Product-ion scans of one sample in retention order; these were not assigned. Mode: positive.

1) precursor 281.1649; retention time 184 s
281.1655;24 | 264.1369;1 | 245.2273;1 | 207.0888;17 | 206.1092;2 | 206.0893;5 | 205.0863;5 | 199.1655;1 | 161.0345;1 | 151.0279;100 | 150.0247;79 | 149.0223;57 | 123.0327;3 | 122.0309;4 | 121.0281;6 | 93.0334;1 | 83.0849;1 | 81.0697;1 | 66.0433;2 | 65.0383;1

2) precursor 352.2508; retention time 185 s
352.2523;80 | 335.2961;4 | 335.2785;9 | 335.1733;10 | 317.2025;4 | 310.1570;7 | 299.2627;3 | 277.2622;4 | 149.0249;8 | 127.0879;5 | 105.0686;2 | 102.1294;2 | 99.0632;2 | 88.1146;6 | 74.0976;100 | 59.0631;8

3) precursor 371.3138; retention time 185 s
356.2253;4 | 354.3589;12 | 354.3364;4 | 354.3178;7 | 354.2527;5 | 353.2957;7 | 335.3103;4 | 326.3413;7 | 326.3185;22 | 325.3319;3 | 285.1793;2 | 268.9853;10 | 268.9697;9 | 266.9805;7 | 223.1652;9 | 166.9471;15 | 147.0613;1 | 129.0678;2 | 129.0584;4 | 113.1298;2 | 101.0220;5 | 97.1049;4 | 88.1109;15 | 71.0861;2 | 59.0891;3 | 59.0618;100

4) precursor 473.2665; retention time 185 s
473.2655;100 | 441.3642;2 | 438.3980;1 | 438.3695;4 | 437.3053;1 | 420.4031;11 | 413.2854;2 | 413.2613;6 | 301.1371;1 | 219.1687;2 | 181.0815;1 | 88.1125;9 | 88.0774;1 | 59.0622;16

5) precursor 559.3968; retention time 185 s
559.4003;100 | 542.3000;1 | 541.4819;2 | 541.4576;6 | 541.1863;2 | 524.4281;2 | 523.4411;1 | 523.3879;2 | 505.4347;6 | 499.3206;1 | 439.2303;2 | 412.3210;5 | 411.3151;1 | 370.3603;1 | 349.2233;2 | 319.2697;2 | 319.2421;3 | 295.2026;2 | 285.2198;1 | 279.2292;1 | 161.1298;1 | 69.0681;1 | 59.0625;12

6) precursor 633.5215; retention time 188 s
616.5131;39 | 616.1957;30 | 616.1661;65 | 615.4669;60 | 615.4161;26 | 598.4496;51 | 573.3914;58 | 573.1616;33 | 571.1774;33 | 557.1668;33 | 442.3301;29 | 426.3116;14 | 353.2137;26 | 351.1794;26 | 321.2311;12 | 319.2295;19 | 289.1174;24 | 59.0754;21 | 59.0619;100

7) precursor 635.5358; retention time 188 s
635.5264;100 | 633.3778;2 | 571.4699;4 | 355.2472;1 | 355.2134;23 | 351.3062;6 | 337.2336;1 | 337.2149;5 | 335.1839;2 | 329.2415;23 | 59.0625;11

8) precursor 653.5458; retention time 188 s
653.5474;100 | 637.3074;21 | 636.4897;2 | 636.2939;3 | 635.4308;2 | 618.5082;2 | 593.4821;1 | 593.3647;4 | 581.2535;5 | 581.2183;2 | 525.1979;2 | 393.0746;3 | 375.2481;2 | 375.2029;1 | 373.2030;2 | 367.2853;1 | 309.2605;1 | 219.1709;2 | 197.0770;1 | 59.0722;2 | 59.0624;8

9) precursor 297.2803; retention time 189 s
280.1639;37 | 279.2693;1 | 279.2369;2 | 279.1549;1 | 261.2595;1 | 256.2653;1 | 206.0892;23 | 205.0869;7 | 150.0258;99 | 149.0224;100 | 135.1202;1 | 127.1522;1 | 122.0305;2 | 121.0298;4

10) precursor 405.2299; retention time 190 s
405.2314;74 | 388.3359;1 | 387.3593;3 | 387.3269;1 | 364.2744;2 | 364.2570;5 | 347.2327;5 | 345.3107;2 | 327.3043;2 | 327.2875;5 | 323.2261;100 | 293.2499;1 | 239.1671;2 | 237.2353;6 | 173.1331;2 | 133.1103;2 | 131.0854;1 | 129.1310;1 | 109.0959;2 | 95.0874;3 | 81.0723;2 | 67.0539;2 | 59.0617;3

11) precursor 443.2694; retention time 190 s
443.2678;32 | 383.2493;25 | 341.2393;1 | 324.2296;2 | 323.2264;100 | 309.2101;26

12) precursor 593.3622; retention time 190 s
593.3683;100 | 591.4949;1 | 576.4707;21 | 575.4962;3 | 575.4683;2 | 575.4341;1 | 558.4758;5 | 558.4501;11 | 557.4675;2 | 540.4444;4 | 539.4490;1 | 537.2883;1 | 535.3639;1 | 522.4238;1 | 475.2980;9 | 464.3429;1 | 463.3126;1 | 462.3638;1 | 436.3596;1 | 419.2366;11 | 417.3689;1 | 404.3646;1 | 390.3472;1 | 389.3267;1 | 363.1710;16 | 339.2398;2 | 307.1170;1 | 307.1053;4 | 295.2234;1 | 280.2348;3 | 280.2234;1 | 279.2542;1 | 279.2277;2 | 251.0481;2 | 137.1327;1 | 81.0723;1

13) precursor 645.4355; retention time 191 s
610.4564;3 | 610.4276;1 | 587.4171;3 | 585.3945;1 | 482.3964;1 | 453.3600;1 | 367.2832;11 | 361.1408;1 | 307.2479;1 | 301.1412;100 | 301.0745;1

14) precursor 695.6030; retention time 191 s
695.6003;34 | 635.4538;3 | 580.5380;5 | 351.3083;100 | 350.3051;2

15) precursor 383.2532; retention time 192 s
383.2532;36 | 365.3298;1 | 365.3023;1 | 341.2350;1 | 324.2279;2 | 323.2252;100 | 309.2109;1 | 301.1436;4

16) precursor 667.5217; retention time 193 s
667.5201;100 | 665.3954;1 | 650.4594;1 | 649.4327;1 | 607.4943;33 | 607.3827;2 | 383.2484;5 | 370.3551;1 | 341.2327;1 | 324.2275;1 | 323.2260;27 | 309.2116;16

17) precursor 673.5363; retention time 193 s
673.5334;88 | 656.4908;2 | 638.4642;4 | 637.4396;1 | 613.5063;13 | 400.2367;1 | 399.2360;2 | 389.2632;6 | 367.2808;19 | 329.2419;100 | 328.1953;1 | 315.2264;2 | 227.1310;1

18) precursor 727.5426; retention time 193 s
727.5418;13 | 667.5190;100 | 649.5190;1 | 607.4979;28 | 443.2686;16 | 383.2494;6 | 323.2255;20 | 309.2091;14

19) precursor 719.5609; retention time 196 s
717.2393;3 | 702.5075;4 | 702.4221;1 | 702.3753;1 | 701.4294;2 | 684.4938;1 | 677.3032;2 | 675.5013;6 | 675.4720;3 | 666.4635;2 | 661.4543;2 | 661.3830;3 | 661.3005;2 | 661.2584;1 | 661.2221;3 | 660.4266;3 | 660.2996;1 | 659.5875;2 | 659.4845;1 | 659.4461;5 | 659.3748;2 | 659.2896;60 | 651.3918;1 | 617.1870;1 | 617.1646;1 | 616.1823;1 | 601.3890;2 | 441.3262;3 | 441.2979;2 | 440.3346;1 | 413.2664;100 | 393.3304;2 | 329.2447;21 | 329.1562;3 | 301.1404;4 | 184.0729;6

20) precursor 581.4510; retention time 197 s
581.4544;100 | 565.2377;1 | 564.4612;2 | 564.3605;1 | 563.5223;2 | 563.4926;4 | 563.4506;1 | 546.4888;3 | 546.4655;1 | 545.5008;5 | 545.4783;2 | 527.5072;1 | 527.4783;2 | 525.3693;2 | 521.3753;2 | 521.3376;1 | 521.2635;3 | 504.3387;1 | 494.2326;1 | 454.1373;1 | 439.1976;1 | 304.1523;1 | 303.2386;1 | 303.1485;14 | 302.1443;18 | 301.1418;16 | 293.2404;1 | 265.2184;1 | 220.1723;3 | 219.1748;2 | 191.1535;1 | 184.0751;2 | 181.1149;1 | 163.1460;1 | 59.0619;10

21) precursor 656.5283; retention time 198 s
656.5337;26 | 639.5007;2 | 639.3264;100 | 638.3449;1 | 638.3036;1 | 583.2761;6 | 583.2291;2 | 582.2570;1 | 354.1868;1 | 266.1726;1

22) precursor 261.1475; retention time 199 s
243.1987;5 | 201.0710;5 | 201.0530;24 | 160.0351;34 | 159.9971;6 | 159.0291;17 | 158.9948;43 | 141.0406;16 | 141.0037;32 | 140.0030;53 | 99.9790;36 | 98.9764;100

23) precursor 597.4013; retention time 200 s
597.4066;90 | 580.5090;5 | 580.4091;1 | 580.3672;6 | 579.5075;2 | 579.4796;1 | 562.4926;10 | 561.4882;2 | 544.4935;2 | 544.4659;1 | 319.2243;2 | 281.2469;1 | 263.2397;1 | 219.1737;100 | 203.1410;3

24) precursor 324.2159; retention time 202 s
324.2199;100 | 307.2471;7 | 307.2175;1 | 289.2072;5 | 289.1595;2 | 279.1590;32 | 242.2473;6 | 223.1622;1 | 223.1074;7 | 205.0858;19 | 181.1604;3 | 155.0806;1 | 149.0216;35 | 146.0657;2 | 139.0137;2 | 123.1146;1 | 112.0735;4 | 83.0829;1 | 71.0539;2 | 59.0549;1 | 55.0560;1

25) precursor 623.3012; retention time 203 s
623.3055;100 | 606.4265;1 | 588.5319;1 | 563.2103;1 | 563.1953;1 | 262.9742;1 | 59.0634;7

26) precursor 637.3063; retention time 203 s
635.3043;5 | 635.2723;8 | 628.9466;13 | 581.2765;100 | 525.2080;27 | 469.1188;10 | 393.0912;9 | 353.1880;32 | 337.0194;9 | 297.1188;6 | 165.0334;12 | 133.0840;6

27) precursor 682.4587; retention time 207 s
682.4636;100 | 673.9923;3 | 665.4475;6 | 665.3542;8 | 665.3369;3 | 665.3068;1 | 664.4586;3 | 664.4120;1 | 637.3525;3 | 637.3289;2 | 622.4734;1 | 622.4048;1 | 622.3484;1 | 622.2903;1 | 622.1802;4 | 609.2982;1 | 592.4581;1 | 581.2518;1 | 562.3676;2 | 531.2711;5 | 411.1759;3 | 411.1533;1 | 404.3574;1 | 404.3290;1 | 397.1946;1 | 307.1146;1 | 292.2322;1 | 237.1659;2 | 177.1104;1 | 133.0676;1 | 119.0836;2 | 89.0664;1 | 59.0643;5

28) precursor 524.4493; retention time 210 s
524.4523;100 | 507.4264;50 | 507.3204;1 | 507.2114;1 | 506.4278;3 | 506.3638;7 | 489.4291;16 | 489.3866;2 | 480.4187;2 | 480.3958;4 | 471.4194;13 | 464.3552;1 | 464.3236;1 | 464.2998;2 | 462.8932;1 | 453.3942;1 | 391.3522;1 | 382.3033;1 | 357.3351;1 | 357.2433;2 | 313.3012;1 | 283.1767;3 | 279.1650;1 | 221.1435;1 | 205.1605;1 | 184.0722;16 | 177.1095;3 | 135.1152;1 | 133.0844;3 | 124.9979;1 | 104.1048;2 | 89.0605;2 | 88.1121;1 | 86.0951;1 | 59.0645;1 | 59.0596;1

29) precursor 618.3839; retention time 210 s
618.3798;100 | 609.9242;1 | 601.4858;1 | 601.4310;3 | 601.3583;1 | 600.4879;1 | 600.4492;2 | 583.4890;2 | 583.4662;1 | 583.4305;2 | 583.3956;1 | 562.2523;1 | 559.1586;2 | 558.2134;1 | 531.2735;2 | 506.1907;5 | 455.3389;3 | 453.3750;2 | 441.3575;1 | 441.3226;4 | 425.3288;1 | 413.2654;1 | 411.3266;1 | 400.1747;1 | 391.2877;1 | 340.3503;1 | 340.3381;2 | 340.2851;1 | 339.3400;2 | 338.2471;1 | 337.2359;1 | 327.1779;1 | 276.0958;1 | 228.1273;1 | 185.0788;1 | 88.1124;16

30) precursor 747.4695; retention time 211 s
730.5185;2 | 730.4488;23 | 730.3510;5 | 729.5659;5 | 729.5222;43 | 687.4269;2 | 687.3843;3 | 687.3502;2 | 687.2197;4 | 685.5501;5 | 685.4268;3 | 674.3854;45 | 643.1678;2 | 625.2150;3 | 618.3751;2 | 618.3203;100 | 600.3149;7 | 562.2556;35 | 544.2435;7 | 506.1900;39 | 469.3727;2 | 469.3122;5 | 456.2051;5 | 438.1910;3 | 413.2608;2 | 400.1496;5 | 382.1413;2 | 357.1474;3 | 339.3296;2 | 294.1068;3 | 276.0966;9 | 276.0858;2 | 185.0781;3 | 184.0723;7 | 177.0896;4 | 163.1115;2

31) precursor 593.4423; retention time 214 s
593.4416;100 | 591.5455;1 | 591.3568;1 | 585.4309;7 | 584.9310;15 | 576.4679;2 | 576.4177;1 | 576.3534;1 | 575.4741;2 | 558.4607;2 | 459.2918;1 | 458.7878;1 | 450.2738;1 | 385.3677;1 | 353.2184;1 | 341.3420;1 | 309.1926;1 | 279.2311;1 | 277.2147;1 | 265.1655;1 | 221.1382;2 | 199.1257;1 | 177.1109;3 | 133.0851;5 | 89.0599;3

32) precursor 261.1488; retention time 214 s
244.1788;4 | 244.0906;13 | 226.1776;32 | 220.1049;16 | 203.1244;16 | 201.0867;4 | 201.0687;31 | 201.0211;16 | 200.9707;4 | 160.0367;28 | 159.9996;5 | 159.9897;16 | 159.0464;11 | 159.0197;3 | 158.9972;41 | 141.0136;13 | 140.9575;3 | 140.0025;24 | 124.1109;5 | 99.9826;45 | 98.9740;100 | 91.0521;11 | 88.1159;10 | 81.0692;7

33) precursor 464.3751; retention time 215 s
464.3762;100 | 447.3955;2 | 447.3566;3 | 447.2887;30 | 447.1135;4 | 446.3226;1 | 429.3716;52 | 429.3267;1 | 429.0829;6 | 423.3405;2 | 417.3296;1 | 404.3491;1 | 404.2980;1 | 381.1673;1 | 341.0143;7 | 223.0706;1 | 205.1551;1 | 205.1243;1 | 201.1268;1 | 186.1180;1 | 181.0249;3 | 179.1058;2 | 171.1372;5 | 165.0903;48 | 149.0266;1 | 149.0214;1 | 147.0651;2 | 137.0931;1 | 102.1309;2 | 88.1136;2 | 74.0974;33 | 59.0610;1

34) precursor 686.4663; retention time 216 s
686.4659;9 | 651.4894;2 | 623.4138;1 | 408.3117;4 | 391.2838;100 | 296.1848;1 | 279.1579;30 | 261.1508;3 | 205.0845;9 | 167.0324;7 | 149.0222;30 | 113.1306;2

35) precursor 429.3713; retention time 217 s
429.3748;100 | 412.3782;3 | 412.3375;17 | 394.3914;4 | 394.3781;10 | 394.2568;4 | 383.3310;1 | 376.3728;7 | 362.3118;6 | 309.1688;5 | 295.2284;10 | 205.1269;4 | 184.0827;2 | 179.1128;4 | 165.0899;57 | 137.0949;8 | 132.1352;6 | 114.0506;2 | 88.1133;3 | 59.0621;26

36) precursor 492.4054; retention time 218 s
492.4037;73 | 475.3593;2 | 475.3495;1 | 475.2957;32 | 457.3710;1 | 436.2217;2 | 419.2372;19 | 411.1055;2 | 411.0891;5 | 397.0770;2 | 391.2982;4 | 391.2783;3 | 363.2076;1 | 363.1717;17 | 307.1083;9 | 251.0530;2 | 251.0378;2 | 149.0214;3 | 102.1276;100 | 102.0889;1 | 101.1067;3 | 60.0823;2

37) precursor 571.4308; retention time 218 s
571.4286;100 | 569.5907;1 | 563.4152;6 | 563.3911;1 | 562.9174;22 | 554.4867;6 | 554.3969;2 | 536.4946;3 | 518.4809;5 | 518.4533;2 | 511.3767;2 | 503.3050;3 | 500.4419;1 | 451.3389;1 | 451.3209;1 | 433.3405;3 | 428.2683;2 | 413.2703;14 | 413.2492;1 | 309.1837;5 | 301.1460;1 | 281.2522;4 | 255.2275;2 | 221.1365;3 | 199.1237;1 | 177.1128;4 | 133.0859;6 | 124.0767;1 | 97.0807;1 | 89.0614;3 | 71.0880;1 | 59.0618;2

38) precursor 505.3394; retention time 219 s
505.3419;66 | 503.3002;2 | 497.3965;5 | 497.3699;16 | 496.8834;100 | 488.3622;22 | 488.3001;5 | 470.3687;17 | 470.3498;7 | 459.2912;3 | 459.2655;5 | 447.3713;6 | 443.2925;3 | 429.3696;47 | 428.3571;6 | 370.7314;7 | 362.2134;27 | 353.2097;4 | 341.3423;24 | 309.1973;4 | 221.1280;2 | 199.1261;3 | 187.1496;4 | 177.1088;10 | 169.1962;3 | 155.1004;2 | 149.0217;10 | 133.0850;9 | 133.0667;3 | 131.0674;3 | 115.1186;3 | 115.0857;6 | 89.0583;17 | 87.0433;3 | 85.1014;3 | 59.0624;24

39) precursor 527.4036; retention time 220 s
527.4004;100 | 519.3956;10 | 518.8868;36 | 510.4373;2 | 510.3641;2 | 509.4074;4 | 503.3192;1 | 492.4284;1 | 491.4395;1 | 476.3186;2 | 464.3368;1 | 397.2442;3 | 392.7436;3 | 385.3598;2 | 384.7417;1 | 384.2350;5 | 353.2281;1 | 341.3481;1 | 340.1897;1 | 265.1602;2 | 263.1425;1 | 239.1539;1 | 221.1380;2 | 199.1211;1 | 177.1108;3 | 155.0974;2 | 133.0844;8 | 124.0808;2 | 89.0598;5 | 71.0873;1

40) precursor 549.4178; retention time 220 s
549.4168;100 | 547.6719;1 | 547.3632;1 | 541.4067;12 | 540.9014;26 | 532.8922;2 | 532.4500;4 | 532.4349;1 | 532.3943;1 | 532.2794;4 | 532.2481;1 | 531.4637;3 | 531.4337;2 | 517.3947;1 | 514.4380;1 | 514.4207;1 | 513.4374;2 | 503.3040;2 | 489.2526;15 | 415.2641;1 | 414.7556;1 | 412.1933;1 | 406.2491;2 | 385.3696;2 | 377.1241;2 | 341.3349;2 | 317.1060;6 | 309.1979;1 | 280.2368;1 | 279.2403;1 | 265.1607;1 | 221.1398;1 | 204.9809;3 | 177.1113;5 | 133.0852;5 | 89.0609;4

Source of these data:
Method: QTOF positive mode
Run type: pooled QC
Data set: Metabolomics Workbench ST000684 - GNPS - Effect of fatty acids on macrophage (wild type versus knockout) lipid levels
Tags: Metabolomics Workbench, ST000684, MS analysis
